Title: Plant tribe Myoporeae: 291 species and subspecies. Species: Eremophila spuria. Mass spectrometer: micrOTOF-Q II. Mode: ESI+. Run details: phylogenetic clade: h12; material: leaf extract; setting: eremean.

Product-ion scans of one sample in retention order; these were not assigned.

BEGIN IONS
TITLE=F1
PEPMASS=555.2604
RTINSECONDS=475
81.068 238
85.065 88
93.068 148
111.047 92
121.100 70
139.113 64
145.047 121
149.096 999
150.099 159
167.104 787
168.110 95
191.101 76
209.118 221
227.126 304
228.134 79
275.124 50
293.131 100
294.166 54
311.148 922
312.151 225
318.118 61
329.158 638
330.166 97
529.631 50
END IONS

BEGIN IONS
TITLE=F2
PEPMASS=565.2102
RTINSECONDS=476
145.060 21
177.054 999
178.057 210
195.063 65
257.157 31
321.098 87
333.205 26
339.107 181
340.122 36
340.140 44
356.170 25
END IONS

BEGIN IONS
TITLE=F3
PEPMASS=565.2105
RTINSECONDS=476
177.053 999
178.056 140
195.063 55
321.097 33
323.122 21
339.105 145
340.108 36
END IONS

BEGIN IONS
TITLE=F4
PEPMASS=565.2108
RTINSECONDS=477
117.029 26
177.054 999
178.056 119
195.071 42
321.092 73
339.110 159
340.107 79
351.085 22
END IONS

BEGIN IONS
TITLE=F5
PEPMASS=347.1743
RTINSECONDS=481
71.048 111
81.062 55
137.056 125
161.098 63
175.073 62
193.094 67
209.106 49
211.112 191
213.089 70
223.107 109
224.108 61
225.088 254
226.093 92
227.101 255
230.060 61
231.137 51
239.103 173
241.122 59
253.120 61
258.049 200
258.229 57
259.054 74
259.173 82
261.217 54
264.161 63
271.130 82
281.153 110
286.045 542
302.038 54
303.049 73
314.042 793
315.048 65
317.069 60
331.035 86
332.052 999
333.052 257
END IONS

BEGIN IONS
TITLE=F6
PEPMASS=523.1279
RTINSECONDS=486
131.047 41
165.092 51
200.160 42
289.244 37
326.199 64
361.093 999
362.089 207
363.120 53
END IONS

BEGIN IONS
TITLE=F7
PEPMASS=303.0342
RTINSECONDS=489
121.029 326
123.044 270
137.026 999
153.014 576
161.097 286
163.126 250
165.018 479
173.094 347
199.103 301
219.087 265
221.016 362
229.047 464
257.026 275
257.062 265
273.046 265
END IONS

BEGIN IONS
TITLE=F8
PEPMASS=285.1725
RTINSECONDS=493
69.069 157
107.087 167
155.078 212
161.127 170
169.076 144
174.062 146
174.095 222
183.081 238
187.074 983
187.109 228
188.078 217
201.091 999
237.164 128
257.051 131
267.201 186
END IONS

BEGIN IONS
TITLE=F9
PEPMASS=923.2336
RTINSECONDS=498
163.036 84
325.100 112
453.115 478
453.320 40
454.120 138
463.040 49
777.200 999
778.202 381
779.205 140
874.864 40
923.241 76
END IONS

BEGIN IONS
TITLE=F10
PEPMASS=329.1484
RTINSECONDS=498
69.034 57
79.054 97
81.034 86
81.071 122
82.075 50
85.026 95
93.032 64
93.068 193
94.075 71
95.085 47
97.027 150
99.040 40
99.091 42
105.070 43
109.030 118
111.046 91
121.100 366
122.103 56
127.037 101
131.090 52
147.114 45
149.095 999
150.100 112
167.100 86
189.107 46
207.136 55
213.104 39
293.133 81
294.137 50
END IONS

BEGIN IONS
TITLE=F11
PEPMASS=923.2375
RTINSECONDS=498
163.041 80
325.091 107
328.207 25
451.099 34
453.118 586
454.125 101
455.132 29
455.213 24
615.188 41
637.812 23
660.069 24
711.539 25
753.520 23
776.179 28
776.285 30
777.197 999
778.204 351
779.230 106
779.410 29
799.572 23
END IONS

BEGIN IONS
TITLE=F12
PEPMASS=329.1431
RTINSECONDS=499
69.035 67
79.054 110
81.036 66
81.069 144
85.028 235
93.033 41
93.071 217
97.027 60
107.047 46
109.026 138
111.044 107
121.103 244
122.111 52
125.054 59
127.038 67
129.086 61
131.085 50
149.096 999
150.096 151
161.054 40
163.079 51
167.104 140
195.086 43
199.095 50
223.111 45
241.124 41
END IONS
